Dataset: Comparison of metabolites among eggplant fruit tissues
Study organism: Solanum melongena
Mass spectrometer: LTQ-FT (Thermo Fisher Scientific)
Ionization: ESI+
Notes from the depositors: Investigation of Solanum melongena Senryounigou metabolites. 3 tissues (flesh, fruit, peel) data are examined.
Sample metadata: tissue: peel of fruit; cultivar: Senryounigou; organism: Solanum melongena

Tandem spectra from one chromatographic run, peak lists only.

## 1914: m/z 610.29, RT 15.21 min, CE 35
strong (>30%): 397.32 448.26
medium (5-30%): 195.15 236.26 365.20 366.30 368.13 396.46 398.36 436.20 449.24 577.34 578.38
weak (<5%): 395.43

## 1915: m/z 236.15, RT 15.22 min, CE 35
strong (>30%): 86.16 218.18
medium (5-30%): 72.13 89.04 114.09 115.10 147.02 176.11 219.28
weak (<5%): 87.03 122.12

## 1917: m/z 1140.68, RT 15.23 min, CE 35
strong (>30%): 1081.64 1082.67 1121.67
medium (5-30%): 1010.54 1083.62 1084.73 1122.70 1123.80
weak (<5%): 1053.64 1054.82 1055.88 1094.87 1112.31 1121.05

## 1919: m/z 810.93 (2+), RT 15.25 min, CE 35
strong (>30%): 679.91 680.55 736.61
medium (5-30%): 666.08 722.65 727.96 737.56 787.92 788.65 793.31 1065.50 1164.56 1165.61 1221.57

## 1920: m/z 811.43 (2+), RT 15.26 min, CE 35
strong (>30%): 680.09 736.65
medium (5-30%): 666.16 681.13 722.70 727.64 737.56 788.11 793.74 1065.48 1164.57 1165.65 1221.56 1222.60

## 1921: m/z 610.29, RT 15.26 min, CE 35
strong (>30%): 397.27 448.21
medium (5-30%): 195.07 236.16 365.20 366.29 368.17 398.30 436.17 449.22 577.33 578.33
weak (<5%): 396.29 450.37

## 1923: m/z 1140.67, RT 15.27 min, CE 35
strong (>30%): 1081.61 1082.64 1121.72
medium (5-30%): 1083.67 1122.76 1123.66
weak (<5%): 914.85 1010.71 1011.48 1053.64 1054.67 1084.73 1111.58

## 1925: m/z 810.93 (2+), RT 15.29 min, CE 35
strong (>30%): 680.13 736.36 736.97 737.68 1164.55
medium (5-30%): 665.86 666.50 681.07 722.65 788.18 793.26 1065.50 1165.60 1221.62

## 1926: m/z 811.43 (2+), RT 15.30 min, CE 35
strong (>30%): 680.08 736.36 737.08
medium (5-30%): 666.16 681.05 722.71 727.79 738.05 788.18 793.16 1065.46 1164.61 1165.59 1221.67

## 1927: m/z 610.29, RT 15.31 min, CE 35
strong (>30%): 397.23 448.25
medium (5-30%): 195.09 236.19 365.28 366.41 368.25 398.27 436.16 449.23 577.32 578.31
weak (<5%): 395.27 450.28

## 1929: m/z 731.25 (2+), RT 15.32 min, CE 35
strong (>30%): 504.41 550.48 559.52 585.47
medium (5-30%): 423.31 469.49 478.34 505.28 631.55 714.42 1007.35 1169.24 1170.27 1171.38

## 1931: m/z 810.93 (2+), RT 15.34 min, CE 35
strong (>30%): 680.10 736.61
medium (5-30%): 665.87 666.53 681.14 722.63 737.59 788.21 793.71 1065.51 1164.58 1165.59 1221.69 1222.74

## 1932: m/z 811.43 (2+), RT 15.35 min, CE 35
strong (>30%): 736.67
medium (5-30%): 666.12 679.86 680.56 681.57 722.75 737.61 788.17 793.16 1065.46 1164.63 1165.60 1221.63 1222.57

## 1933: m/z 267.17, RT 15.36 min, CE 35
strong (>30%): 250.18
medium (5-30%): 249.29 251.20

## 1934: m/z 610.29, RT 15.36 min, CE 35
strong (>30%): 397.30 448.21
medium (5-30%): 195.16 236.25 365.28 366.29 368.25 396.41 398.35 436.12 449.29 577.37 578.40
weak (<5%): 450.38

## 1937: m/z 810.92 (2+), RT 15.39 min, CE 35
strong (>30%): 680.05 736.65
medium (5-30%): 665.89 666.57 680.93 722.62 737.57 787.91 788.59 793.09 1065.52 1164.58 1165.58 1221.59

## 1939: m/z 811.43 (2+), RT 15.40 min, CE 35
strong (>30%): 679.88 680.57 736.63
medium (5-30%): 666.10 722.43 723.19 728.13 737.49 788.20 793.67 1065.48 1164.59 1165.54 1221.72

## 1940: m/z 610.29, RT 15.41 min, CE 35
strong (>30%): 397.26 448.24
medium (5-30%): 195.11 236.18 365.29 368.21 398.26 436.18 449.24 577.31 578.37
weak (<5%): 224.24 366.30 592.27

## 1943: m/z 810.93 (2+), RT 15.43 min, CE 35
strong (>30%): 680.10 736.37 737.08 1164.55
medium (5-30%): 666.10 681.08 722.65 787.92 788.63 793.68 1065.52 1165.55 1221.64 1222.65

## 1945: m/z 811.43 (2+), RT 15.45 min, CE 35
strong (>30%): 680.11 736.46 737.10 788.22
medium (5-30%): 665.84 666.62 681.03 722.47 723.14 793.15 1065.61 1164.64 1165.61 1221.60

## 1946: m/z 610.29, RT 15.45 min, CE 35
strong (>30%): 397.29 448.26
medium (5-30%): 195.09 236.14 365.20 366.23 368.25 396.59 398.30 436.24 449.27 577.36 578.34
weak (<5%): 450.36

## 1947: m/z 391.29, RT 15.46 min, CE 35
strong (>30%): 149.10 325.83
medium (5-30%): 167.06 279.05 317.43 326.76 352.97 375.72 381.52
weak (<5%): 129.96 260.73 358.82 376.42 382.61

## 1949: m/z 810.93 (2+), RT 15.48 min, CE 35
strong (>30%): 680.12 736.35 737.11
medium (5-30%): 665.87 666.54 681.00 722.63 727.76 788.12 793.18 1065.47 1164.58 1165.58 1221.50

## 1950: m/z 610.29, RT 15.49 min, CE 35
strong (>30%): 397.28 448.28
medium (5-30%): 195.14 236.21 365.36 368.33 398.28 436.18 449.27 577.33 578.31
weak (<5%): 366.21 399.20 450.20

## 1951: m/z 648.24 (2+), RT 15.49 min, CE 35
strong (>30%): 551.40 632.39
medium (5-30%): 293.26 552.30 633.24 637.67 809.22
weak (<5%): 405.16 455.20 559.13 617.34 631.30 638.55 810.24

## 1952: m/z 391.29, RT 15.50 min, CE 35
strong (>30%): 148.98 325.85
medium (5-30%): 150.22 166.98 279.11 317.25 326.88 352.92 381.62
weak (<5%): 130.16 260.59 372.07 376.54 382.40

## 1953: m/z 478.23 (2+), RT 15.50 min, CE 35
strong (>30%): 469.28 470.01
medium (5-30%): 456.25 460.68 461.35
weak (<5%): 447.61 448.66 455.44 457.17 470.93

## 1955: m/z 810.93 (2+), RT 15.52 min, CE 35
strong (>30%): 680.12 736.59
medium (5-30%): 666.02 681.10 722.69 737.55 788.19 793.15 994.50 1065.53 1164.56 1165.62 1221.59 1222.73

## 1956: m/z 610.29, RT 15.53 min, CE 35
strong (>30%): 397.30 448.25
medium (5-30%): 195.17 236.23 365.29 366.39 368.21 396.58 398.27 399.38 436.18 449.25 577.29 578.22

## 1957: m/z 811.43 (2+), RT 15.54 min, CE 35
strong (>30%): 680.10 736.63
medium (5-30%): 666.04 681.11 722.39 723.10 727.70 737.57 787.86 788.61 1065.49 1164.55 1165.55 1221.60

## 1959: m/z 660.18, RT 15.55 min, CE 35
strong (>30%): 264.00 393.10 531.04 585.20
medium (5-30%): 207.06 265.10 322.10 339.01 468.24 532.23 586.15 642.19 643.12 643.91

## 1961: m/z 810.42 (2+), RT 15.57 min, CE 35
strong (>30%): 680.05 736.33 737.01 1164.50
medium (5-30%): 666.10 681.07 722.34 723.08 737.98 788.60 1065.61 1165.57 1221.62 1222.57

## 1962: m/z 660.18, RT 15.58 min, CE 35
strong (>30%): 264.09 393.13 531.10 585.29
medium (5-30%): 207.17 236.14 265.14 322.16 339.14 468.12 513.21 586.19 642.09 643.21

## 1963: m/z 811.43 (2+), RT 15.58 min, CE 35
strong (>30%): 736.68
medium (5-30%): 666.00 666.66 679.87 680.56 722.59 737.55 787.87 788.61 793.61 1065.49 1164.53 1165.54 1221.56

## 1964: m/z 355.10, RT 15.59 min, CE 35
strong (>30%): 163.02
medium (5-30%): 162.02
weak (<5%): 145.04

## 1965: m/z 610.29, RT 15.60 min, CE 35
strong (>30%): 397.23 448.25
medium (5-30%): 195.19 236.23 303.17 365.16 368.35 395.32 398.28 436.23 449.28 577.28 578.30
weak (<5%): 592.51

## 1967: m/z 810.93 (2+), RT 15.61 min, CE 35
strong (>30%): 680.13 736.38 737.16
medium (5-30%): 666.06 681.03 722.72 787.99 788.68 994.49 1065.58 1164.61 1165.52 1221.52 1222.61

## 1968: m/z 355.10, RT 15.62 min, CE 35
strong (>30%): 163.04
medium (5-30%): 162.22
weak (<5%): 145.09 164.13

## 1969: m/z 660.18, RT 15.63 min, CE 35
strong (>30%): 264.03 393.10 531.11 585.29
medium (5-30%): 207.13 236.20 265.09 339.10 394.21 468.14 563.03 586.21 641.97 642.81

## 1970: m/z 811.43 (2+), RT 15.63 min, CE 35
strong (>30%): 680.10 736.63
medium (5-30%): 666.09 681.01 722.35 723.12 728.05 737.54 787.87 788.70 792.98 1065.43 1164.56 1165.58

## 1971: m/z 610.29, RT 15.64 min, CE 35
strong (>30%): 397.29 448.23
medium (5-30%): 195.10 236.15 365.25 366.34 368.32 396.58 398.27 436.19 449.30 577.34 578.32 592.34

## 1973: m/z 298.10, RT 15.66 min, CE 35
strong (>30%): 136.11
medium (5-30%): 137.11 163.11
weak (<5%): 145.12

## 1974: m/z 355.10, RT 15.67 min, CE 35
strong (>30%): 163.01
weak (<5%): 145.12

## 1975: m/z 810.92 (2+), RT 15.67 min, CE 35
strong (>30%): 680.14 736.69
medium (5-30%): 666.11 681.20 722.65 737.67 788.21 789.14 793.26 1065.53 1164.60 1165.63 1221.64 1222.64

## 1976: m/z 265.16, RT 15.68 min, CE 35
strong (>30%): 177.12 248.20
medium (5-30%): 89.18 114.10 115.10 152.20 178.18 206.14 249.20
weak (<5%): 98.10 207.24

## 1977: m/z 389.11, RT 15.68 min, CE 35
strong (>30%): 213.12 371.11
medium (5-30%): 121.08 195.10 297.05 323.66 324.52 350.82 353.03 380.03
weak (<5%): 279.09 325.98 381.13 382.00

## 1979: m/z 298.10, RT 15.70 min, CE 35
strong (>30%): 136.05
medium (5-30%): 137.02 163.02
weak (<5%): 145.05

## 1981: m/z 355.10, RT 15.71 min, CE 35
strong (>30%): 163.00
weak (<5%): 145.09

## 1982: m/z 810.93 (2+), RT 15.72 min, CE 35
strong (>30%): 679.87 680.55 736.62
medium (5-30%): 666.10 722.33 723.00 737.56 787.89 788.59 793.18 1065.49 1164.58 1165.60 1221.66

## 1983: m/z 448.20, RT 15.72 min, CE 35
strong (>30%): 259.17 284.15 301.20 406.28 430.20
medium (5-30%): 260.28 277.16 285.20 302.19 319.31 388.29 402.35 407.27 431.24

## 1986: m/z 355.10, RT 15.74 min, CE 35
strong (>30%): 163.03
weak (<5%): 145.14

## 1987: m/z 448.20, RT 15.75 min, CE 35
strong (>30%): 259.15 284.16 301.22 406.25 430.23
medium (5-30%): 260.25 277.18 285.21 302.16 319.24 388.29 407.33 431.22
weak (<5%): 402.32

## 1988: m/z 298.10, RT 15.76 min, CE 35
strong (>30%): 136.04
medium (5-30%): 137.02 163.09
weak (<5%): 145.14

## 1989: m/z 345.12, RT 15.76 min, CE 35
strong (>30%): 183.14
weak (<5%): 133.09 165.15

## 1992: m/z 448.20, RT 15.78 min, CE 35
strong (>30%): 259.19 284.18 301.20 319.24 406.29 430.22
medium (5-30%): 260.27 277.28 285.24 302.13 388.33 402.29 407.31 431.29

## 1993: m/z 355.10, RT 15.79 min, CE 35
strong (>30%): 163.05
weak (<5%): 145.10

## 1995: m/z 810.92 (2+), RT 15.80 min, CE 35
strong (>30%): 680.52 736.62
medium (5-30%): 666.11 679.81 722.80 737.64 788.13 789.00 793.73 1065.54 1164.61 1165.60 1221.62 1222.69

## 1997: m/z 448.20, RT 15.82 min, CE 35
strong (>30%): 259.19 284.19 301.15 406.23 430.26
medium (5-30%): 260.26 277.24 285.28 302.16 319.15 388.21 402.29 407.23 431.27

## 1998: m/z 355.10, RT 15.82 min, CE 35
strong (>30%): 163.03
weak (<5%): 145.09

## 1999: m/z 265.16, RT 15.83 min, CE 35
strong (>30%): 177.08 248.15
medium (5-30%): 89.12 114.10 115.14 152.18 178.10 206.17 249.22
weak (<5%): 98.12 207.25 255.59
